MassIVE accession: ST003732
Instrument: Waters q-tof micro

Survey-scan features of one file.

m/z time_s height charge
163.149 97 4.4e3 1
362.304 97 4.4e3 1
210.185 97 3.8e3 -
496.419 97 2.1e3 -
208.169 97 1.9e3 -
107.086 97 1.6e3 -
221.175 97 9.3e3 -
266.171 97 7.9e3 1
191.143 97 3.0e3 -
244.190 97 2.5e3 -
198.186 97 2.1e3 -
147.117 97 2.1e3 -
793.629 97 1.7e3 -
119.086 97 1.6e3 1
181.158 97 1.5e3 1
121.101 97 1.3e3 -
209.154 97 4.6e3 1
406.293 97 3.2e3 -
222.181 97 3.1e3 -
95.086 97 2.8e3 -
430.362 97 2.4e3 -
422.266 97 2.3e3 1
220.167 97 1.7e3 -
81.019 97 1.5e3 -
81.070 97 1.4e3 -
444.380 97 1.4e3 -
211.169 97 4.3e3 -
151.148 98 1.4e3 -
282.280 98 7.1e3 1
482.323 98 2.3e3 -
406.291 99 1.7e3 -
435.366 100 1.3e3 -
324.326 100 2.2e3 -
338.342 101 2.1e3 -
391.340 101 2.1e3 -
266.171 103 6.5e3 1
538.380 103 1.5e3 -
266.150 103 3.0e3 -
226.180 103 2.9e3 -
409.311 103 2.2e3 -
95.086 103 2.2e3 -
251.179 103 1.8e3 -
250.178 103 1.1e4 1
431.383 103 9.6e3 1
193.159 103 7.9e3 1
508.375 103 7.7e3 1
211.170 103 3.8e3 1
173.133 103 3.0e3 -
133.101 103 2.6e3 -
793.628 103 1.9e3 -
221.175 103 9.3e3 -
181.159 103 6.7e3 1
163.149 103 6.6e3 1
244.191 103 4.7e3 1
109.102 103 2.6e3 1
210.185 103 1.9e3 -
338.342 103 1.8e3 -
147.117 103 1.5e3 -
191.142 103 1.4e3 -
149.132 103 1.4e3 -
408.308 103 9.6e3 -
237.149 103 7.1e3 -
362.303 103 3.9e3 -
227.165 103 3.3e3 1
198.185 103 2.8e3 -
220.167 103 2.2e3 -
209.153 103 1.8e3 -
119.086 103 1.5e3 -
121.102 103 1.5e3 1
426.280 103 1.3e3 -
425.285 104 2.9e3 -
222.181 104 2.7e3 -
430.365 104 1.8e3 -
510.390 108 3.8e3 -
104.107 108 1.5e3 -
384.384 111 3.1e3 1
591.447 114 2.5e3 -
338.341 114 3.3e3 1
401.343 121 3.1e3 -
971.565 122 1.7e3 1
284.294 125 1.5e3 -
401.341 126 3.7e3 1
310.311 127 9.8e3 1
401.345 129 1.8e3 -
336.326 131 2.1e3 -
280.161 132 1.4e3 -
319.299 132 2.1e3 1
167.034 132 1.1e4 1
279.159 133 7.3e3 -
436.342 133 7.9e3 1
679.363 134 2.0e3 -
621.309 134 6.3e3 1
666.365 134 2.7e3 -
643.291 134 1.8e3 1
659.266 134 3.5e3 1
401.341 135 1.0e4 1
536.409 136 2.8e3 1
371.316 136 7.6e3 1
129.055 136 6.1e3 -
111.044 136 3.2e3 -
